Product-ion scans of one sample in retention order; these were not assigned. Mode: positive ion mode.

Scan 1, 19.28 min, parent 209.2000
113.0695:2 139.1153:20 149.0509:74 151.1447:7 153.1443:8 163.2001:6 166.1918:4 167.0776:49 173.0615:2 181.1576:3 182.2026:37 191.0743:100

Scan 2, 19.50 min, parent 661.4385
493.2511:24 549.3140:84 605.3768:100 661.4389:48

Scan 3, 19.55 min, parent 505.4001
139.1762:5 209.1371:5 310.2617:6 371.1066:7 385.2906:5 399.7214:5 417.2024:6 443.3895:7 445.3297:20 447.2383:12 449.0688:8 473.4275:7 477.3412:5 487.3593:43 488.1946:18 496.2261:7 497.1522:48 505.4050:100

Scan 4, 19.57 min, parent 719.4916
184.0298:100 185.0712:10 701.7352:3

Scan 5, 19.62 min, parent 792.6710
125.0001:3 184.0737:91 252.2691:11 264.2692:100 282.2799:11 612.6095:3 614.6251:3 630.6196:3

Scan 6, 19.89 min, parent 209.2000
121.1364:2 135.1357:5 149.0033:91 151.1168:3 153.1781:8 163.1432:3 167.0557:53 173.1546:3 181.1060:2 190.9969:100

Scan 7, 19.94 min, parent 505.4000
333.2988:11 357.1567:10 361.2664:11 373.4059:10 387.2692:9 393.8485:10 417.3206:10 445.4118:39 447.2108:12 461.4174:9 469.3628:11 471.2044:11 473.7260:13 487.3982:64 488.2994:45 496.7039:55 497.3991:10 505.3927:100

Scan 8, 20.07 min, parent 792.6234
104.1069:16 125.0004:4 146.9818:3 184.0734:100 250.2527:9 262.2533:79 264.2698:4 280.2643:6 478.3297:16 614.6232:3 774.5853:4

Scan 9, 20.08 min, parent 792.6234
184.0599:22 262.3256:40 478.4553:34 479.4370:3 612.6263:100 614.6945:8 630.6658:40 651.6810:8 663.8878:10 664.6109:7 733.6136:14 734.6458:31 756.5831:13 757.6782:9 758.6645:3 762.5738:3 774.6265:63 775.4642:4

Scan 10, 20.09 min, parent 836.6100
184.0364:100 185.0302:18 186.0346:5 478.4016:5 479.3569:5 579.3333:6 580.3632:6

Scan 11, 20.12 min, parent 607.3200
223.0524:15 224.0558:9 241.0630:9 242.0663:6 279.1149:78 280.1183:74 281.1208:17 297.1255:13 298.1291:14 335.1776:6 336.1810:10 343.0864:9 344.0902:8 362.1008:6 494.1951:11 495.1973:6 550.2565:8 607.3234:100

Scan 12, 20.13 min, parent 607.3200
223.0705:26 241.0828:35 242.0720:21 279.1629:100 280.1628:91 281.1219:18 297.1620:32 298.1432:30 335.2427:24 336.2363:33 354.2270:20 400.1979:16 493.2355:22 494.2417:69 495.2155:25 550.3409:85 551.2965:33 607.3172:84

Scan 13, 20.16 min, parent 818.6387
122.0714:6 184.0735:100 262.2555:9 290.9571:6 387.2328:6 413.8215:5 478.3280:16 485.0824:5 489.7178:6 504.3439:20 510.9408:5 716.3275:5 787.3865:7

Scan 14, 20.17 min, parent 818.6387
184.1315:5 478.3380:4 479.2065:3 504.3481:6 562.3232:3 638.6604:3 690.3202:3 758.5123:8 759.6252:11 760.6448:100 782.6670:9 783.7023:3 789.6982:3 799.6868:2 800.5403:2 801.6037:3

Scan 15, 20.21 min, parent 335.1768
193.1063:3 205.1762:4 213.2436:7 215.1838:8 223.1024:18 243.1967:38 249.2339:2 271.2249:40 277.2006:8 279.1369:100 281.0709:5 305.3294:2

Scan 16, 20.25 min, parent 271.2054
121.1403:10 145.0591:3 157.0818:3 159.1017:34 213.2202:2 215.1225:100 225.1275:3 253.1422:6

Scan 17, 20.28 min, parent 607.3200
223.0521:7 224.0550:8 241.0623:4 242.0652:4 279.1145:36 280.1179:44 281.1205:20 297.1254:7 298.1287:8 299.1324:3 336.1806:6 344.0900:5 361.0993:3 362.0991:4 494.1941:5 495.1956:5 551.2612:5 607.3226:100

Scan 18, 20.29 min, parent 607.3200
223.0344:16 241.0823:25 242.0555:18 271.1454:17 272.1588:26 273.1667:19 279.0593:65 280.1024:64 281.1232:19 297.0870:21 298.0966:23 335.1337:38 336.1728:65 337.1290:49 494.1914:41 495.1692:25 550.2531:56 551.2906:100

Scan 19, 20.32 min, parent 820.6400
184.0598:19 504.4714:6 637.6556:2 761.6315:22 762.6747:55 782.6277:100 783.6329:30 791.3748:5 803.5448:6

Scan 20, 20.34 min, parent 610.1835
147.0657:5 149.0450:13 221.0846:33 239.0954:8 266.9993:13 281.0515:22 285.0101:19 299.0619:12 326.9657:3 344.9766:3 355.0702:100 400.9849:15 415.0372:10 418.9955:4 489.0572:2

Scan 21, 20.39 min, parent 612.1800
149.0449:20 221.0845:36 222.0851:9 223.0809:14 239.0948:10 266.9992:10 268.9962:10 281.0510:17 283.0487:13 285.0099:17 287.0074:14 299.0617:10 301.0599:8 355.0701:61 356.0710:37 357.0681:100 402.9821:19 417.0349:15

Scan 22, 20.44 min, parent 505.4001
163.0154:54 194.8687:42 231.7433:40 243.9517:33 359.1704:38 446.2772:100 503.2150:32

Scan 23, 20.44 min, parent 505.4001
151.2001:11 281.1176:10 333.2662:10 375.2769:15 400.3069:11 417.0990:10 445.2850:36 446.3767:52 447.2704:63 449.3896:17 451.3463:12 461.4479:12 470.5075:12 487.3243:70 488.2389:100 489.2816:11 496.8511:98 497.4634:20

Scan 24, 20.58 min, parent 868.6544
146.9820:100 255.2291:8 496.0985:8 504.3465:19 506.3612:34 526.3303:62 530.3670:10 578.5262:14 599.4988:11 600.5047:42 603.5298:28 625.5209:47 627.5319:10 649.5115:12 724.4982:24 749.5081:33 783.5714:20 808.5786:31

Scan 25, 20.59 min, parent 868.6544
255.2538:3 478.3951:4 504.4509:8 506.5229:11 526.3950:30 530.3758:4 586.4312:3 685.6479:6 783.6342:79 808.6677:100 809.5818:40 810.7140:70 816.7957:4 832.6595:17 833.7292:8 850.1794:8 850.8611:5 851.7607:6

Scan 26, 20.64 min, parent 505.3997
323.3390:6 345.1386:7 367.0916:14 393.3520:6 404.0579:7 421.1622:8 445.2769:24 446.7188:20 447.4058:37 449.4349:8 463.3055:6 469.5639:8 474.4409:7 486.7151:10 488.4367:38 496.7928:33 497.4198:16 505.3929:100

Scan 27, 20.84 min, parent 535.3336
235.0746:7 273.0703:14 291.1621:18 329.1333:100 385.1981:19 423.2446:5 441.2516:90 479.2462:66

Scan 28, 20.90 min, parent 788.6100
184.0677:100 185.0436:26 185.9980:10 712.6179:2 730.6612:3 771.7296:3

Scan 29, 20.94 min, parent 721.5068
184.1598:58 283.1799:26 385.3135:15 437.1645:11 482.4742:12 551.3440:12 596.6636:32 597.5758:43 607.0556:15 636.1753:24 647.5184:17 661.4183:100 663.6411:42 685.2128:25 698.0699:19 703.6106:58 704.5022:27 713.1821:17

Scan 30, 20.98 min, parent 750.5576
124.9995:2 184.0735:100 185.0771:17 186.0781:5

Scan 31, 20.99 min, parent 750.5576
184.0056:100 185.0367:24 185.9750:11 483.5842:3 511.3727:4 625.5327:12 626.4755:14 663.4609:19 680.0217:3 690.9587:3 691.6263:2 732.0551:3 732.7955:7

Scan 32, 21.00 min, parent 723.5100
599.6033:17 607.4637:2 608.4733:7 638.1963:2 663.4561:54 664.6055:100 705.0656:5 705.6951:17 706.5143:17

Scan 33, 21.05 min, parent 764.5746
102.1277:100 184.0735:7

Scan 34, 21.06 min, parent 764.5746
184.0334:87 378.3321:36 404.4626:30 582.5281:19 583.6532:48 584.6552:31 601.6898:24 622.4321:25 663.5051:67 664.5964:22 679.3602:37 701.3032:30 703.8649:24 704.7142:23 721.8595:24 746.5695:100 747.5087:90 753.7823:28

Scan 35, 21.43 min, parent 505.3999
254.2987:10 273.2633:11 379.6638:10 407.3647:15 416.4084:11 420.9636:13 422.4712:11 445.2541:49 446.0303:22 447.3005:29 449.3501:16 461.2760:12 469.1989:19 475.2674:23 487.3203:100 488.2941:92 496.8316:80 497.4663:25

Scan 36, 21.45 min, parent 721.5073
184.0200:100 185.0490:9 283.2845:3 315.2813:2 415.6771:2 591.3751:3 613.5203:2 627.3172:3 633.4966:2 636.3598:4 661.5211:12 663.1774:10 685.3256:7 687.4959:3 689.4625:2 699.7714:3 703.4399:18 704.4988:5

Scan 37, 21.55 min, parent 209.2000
111.1041:3 113.1139:2 134.9961:3 139.1470:37 149.0005:81 151.1271:6 152.1309:5 165.2077:4 167.0129:54 177.1772:5 181.1720:6 182.2065:50 190.0345:4 191.0511:100 209.2020:17

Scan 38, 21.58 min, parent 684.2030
147.0659:9 149.0452:26 207.0328:10 221.0848:43 223.0642:6 225.0433:23 239.0956:11 266.9995:9 281.0518:19 285.0104:15 299.0622:11 341.0185:100 355.0706:61 359.0293:60 400.9852:16 418.9963:4 429.0895:38 475.0045:7

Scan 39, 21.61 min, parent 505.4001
245.1694:4 277.2375:4 343.1749:5 370.8598:13 403.2958:5 417.7113:12 420.3800:7 443.3367:6 445.1732:14 446.1112:7 447.2060:24 459.3286:6 470.3895:7 487.3772:48 488.3782:34 496.9868:36 497.7881:5 505.3965:100

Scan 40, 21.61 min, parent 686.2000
149.0450:48 221.0847:69 223.0800:22 225.0435:37 281.0514:21 285.0101:20 341.0183:100 342.0191:59 343.0162:99 355.0704:56 356.0710:37 357.0682:61 359.0290:57 360.0298:36 361.0268:62 429.0895:26 430.0900:20 431.0873:48

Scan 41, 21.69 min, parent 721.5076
123.0887:6 125.1030:7 184.0737:100 228.9841:6 328.2254:7 331.3491:7 411.7832:8 451.9759:6 647.3123:7

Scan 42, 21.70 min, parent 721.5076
183.9305:57 365.2515:15 469.5383:19 575.7645:28 589.5811:17 591.4461:25 595.4943:22 597.6307:38 636.3521:78 641.5420:18 661.3812:85 662.3148:23 663.4326:70 675.0496:20 685.6691:30 702.7411:22 703.6287:100 704.5746:44

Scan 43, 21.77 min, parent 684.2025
147.0658:10 149.0451:23 167.0552:3 207.0326:9 221.0847:44 223.0632:5 225.0434:21 239.0956:11 267.0001:9 281.0514:18 285.0102:16 299.0621:11 341.0184:100 355.0704:59 359.0292:59 400.9847:14 429.0895:35 475.0032:8

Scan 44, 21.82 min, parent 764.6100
184.0179:100 185.0401:27 186.0444:9

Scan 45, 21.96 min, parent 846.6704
184.0190:7 480.2470:4 504.3409:76 506.3574:29 663.5854:6 687.8391:4 764.7548:5 781.7419:4 786.5229:9 787.5681:75 788.6707:100 810.5992:44 811.6424:19 812.6239:5 817.0757:14 826.5350:4 828.5918:15 829.6911:6

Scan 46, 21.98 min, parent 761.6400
184.0544:100 185.0250:23 186.1390:5 742.6397:9 743.6744:10

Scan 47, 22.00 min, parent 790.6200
184.0732:100 185.0158:25 186.0077:10

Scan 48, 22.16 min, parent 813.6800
184.0189:100 185.0521:29 186.0232:11 795.6835:30 796.7002:10 813.6873:8

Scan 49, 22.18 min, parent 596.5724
411.3918:12 465.8602:12 467.4171:50 481.0646:19 508.4074:9 509.4614:12 511.0504:11 522.4188:54 523.3618:100 536.3660:14 537.4393:12 538.5023:30 551.5259:10 561.3356:17 562.3741:10 577.5639:18 578.6452:38 579.5471:73

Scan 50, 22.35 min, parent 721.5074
95.0874:29 154.2028:25 184.0741:100 196.8774:24 301.2131:28 319.2048:34 348.0703:28 427.9937:28 501.4035:26 614.7635:34 621.4316:29 695.3519:29 704.3692:35

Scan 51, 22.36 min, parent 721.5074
407.1500:20 483.3875:15 575.4357:14 591.3497:23 595.3657:16 623.4539:18 633.3260:20 635.9481:19 636.5822:46 657.6685:23 661.2657:81 662.3114:22 663.3704:68 665.5233:17 685.4906:27 702.5561:29 703.5076:100 704.4261:56

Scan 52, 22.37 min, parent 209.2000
100.1251:15 123.1590:2 139.1248:32 149.0334:94 153.1994:8 163.1691:5 165.8796:3 167.1157:48 181.2288:4 182.1655:49 191.0396:100

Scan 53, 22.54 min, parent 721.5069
114.0665:30 122.9368:20 184.0741:95 186.9558:17 188.8710:18 194.0940:37 208.1088:100 220.7962:16 326.3464:19 378.9510:16 452.5407:19 595.4479:20 602.6525:22 638.9681:19

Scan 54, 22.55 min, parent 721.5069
193.9874:21 208.1911:23 451.3289:29 531.3864:22 591.1409:45 596.6706:24 633.4418:22 636.4434:57 661.5294:80 662.4203:21 663.2519:35 665.4308:22 685.3372:36 686.5654:27 689.6445:26 702.9630:46 703.6591:100 704.5793:66

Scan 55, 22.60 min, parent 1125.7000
376.3057:3 474.2186:11 475.3378:4 544.2256:4 756.5271:3 771.5269:17 772.5016:12 841.4800:14 842.9802:3 843.5964:5 898.9273:3 899.5352:31 955.5457:81 1011.5658:100 1012.2285:3 1040.7981:15 1067.5934:43 1108.6426:7

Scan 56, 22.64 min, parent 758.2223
147.0660:19 149.0452:53 207.0328:10 221.0849:47 225.0434:25 239.0956:12 266.9997:6 281.0518:100 285.0104:10 299.0622:61 326.9664:12 341.0186:73 344.9771:14 355.0706:44 359.0294:45 415.0377:56 429.0897:17 475.0045:7

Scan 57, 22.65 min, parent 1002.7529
120.9663:6 132.0092:5 234.8782:4 254.2482:100 262.2539:25 263.2564:11 423.2819:4 451.5047:5 464.7270:4 621.4259:4 651.5101:5 689.8738:4 730.0564:5 767.5518:5 869.6190:10 983.7065:51 984.7065:32 989.4695:5

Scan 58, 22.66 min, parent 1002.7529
254.2328:100 262.2885:3 282.3257:15 610.5792:3 611.6914:6 651.6492:26 734.5952:5 748.5868:8 749.6541:10 917.6049:4 921.7910:2 944.1144:5 966.5842:3 967.7689:2 983.8589:7 984.8309:10 985.9094:7 1002.7640:57

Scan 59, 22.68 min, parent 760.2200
149.0450:79 184.0735:25 221.0847:54 225.0430:28 281.0514:100 282.0518:42 283.0485:40 299.0619:57 300.0623:26 301.0593:24 341.0182:55 342.0187:34 343.0158:41 355.0705:33 359.0289:41 415.0363:34 416.0376:25 417.0350:41

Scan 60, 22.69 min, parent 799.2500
184.0755:100 739.6494:8 781.7521:21

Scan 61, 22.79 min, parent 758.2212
147.0658:18 149.0451:49 207.0328:10 221.0847:49 225.0433:23 239.0953:11 266.9990:7 281.0516:100 285.0100:9 299.0619:63 326.9659:11 341.0183:67 344.9768:12 355.0702:44 359.0293:40 415.0373:52 429.0897:18 475.0042:6

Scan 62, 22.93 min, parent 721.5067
184.0735:100 195.0703:60 359.7649:57 386.8078:65 667.5038:64 705.1814:65

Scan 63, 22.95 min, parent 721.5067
283.0180:14 349.3342:16 461.2449:16 465.4107:16 493.2906:17 563.3772:14 603.3160:19 636.3929:52 661.4354:95 662.7574:14 663.4771:64 664.5618:15 685.6211:26 686.4404:20 692.8890:13 702.6394:42 703.6050:100 704.6898:61

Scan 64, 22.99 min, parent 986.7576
254.2177:100 282.2152:19 374.2196:5 635.5292:10 705.4786:3 731.4720:8 732.4794:20 733.5289:21 968.7456:2 986.7485:12

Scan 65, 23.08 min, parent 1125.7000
523.2338:5 789.8881:6 807.7010:7 809.6450:8 829.7530:5 835.9147:11 869.7874:6 937.6408:8 1011.9343:14 1036.7382:8 1066.0193:11 1067.7672:100 1076.1687:6 1079.0651:8 1087.6527:8 1096.1394:11 1107.0995:17 1108.0995:23

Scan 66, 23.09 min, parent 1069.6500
788.3332:8 789.3367:8 843.3960:5 844.3981:33 845.4014:56 899.4547:3 900.4609:31 901.4640:83 956.5244:26 957.5255:100 1012.5875:3 1013.5897:21

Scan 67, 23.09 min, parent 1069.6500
956.5920:3 957.5527:14 1012.8636:19 1013.6367:100

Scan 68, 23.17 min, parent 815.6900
184.0436:100 185.0079:27 186.0211:9 796.5283:6 797.6713:31 798.7006:4

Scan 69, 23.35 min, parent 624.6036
219.0998:18 253.1819:24 313.3448:30 314.3401:30 342.0222:33 437.0077:26 536.1525:23 537.2602:21 564.4743:74 565.1459:26 566.6417:65 567.4975:37 568.3684:61 588.5314:66 596.5056:30 606.7238:100 607.5540:31 616.1155:23

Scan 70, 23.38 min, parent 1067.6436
843.3970:3 899.4570:20 955.5184:100 1011.5825:12

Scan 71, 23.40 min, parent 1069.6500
845.4006:3 900.4615:9 901.4641:20 956.5249:25 957.5255:100 1013.5906:11

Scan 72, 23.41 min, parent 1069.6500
956.6835:3 957.6561:13 1012.9448:21 1013.7103:100

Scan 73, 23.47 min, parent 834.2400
149.0451:47 184.0734:20 221.0847:69 222.0858:17 225.0430:18 239.0959:16 281.0518:60 282.0511:24 283.0495:26 285.0102:24 299.0622:28 341.0187:32 355.0704:100 356.0715:52 357.0683:65 359.0289:20 415.0383:16 417.0344:17

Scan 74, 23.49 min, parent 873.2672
508.3687:23 558.9674:23 634.4426:18 690.6870:36 710.6458:100 711.6595:57 787.9192:25 796.6690:61 798.5569:22 810.6358:25 812.9000:85 813.7851:77 814.9471:62 837.5637:22 843.3575:28 854.6700:85 855.7075:86 856.8906:30

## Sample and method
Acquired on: LTQ Velos ETD
Run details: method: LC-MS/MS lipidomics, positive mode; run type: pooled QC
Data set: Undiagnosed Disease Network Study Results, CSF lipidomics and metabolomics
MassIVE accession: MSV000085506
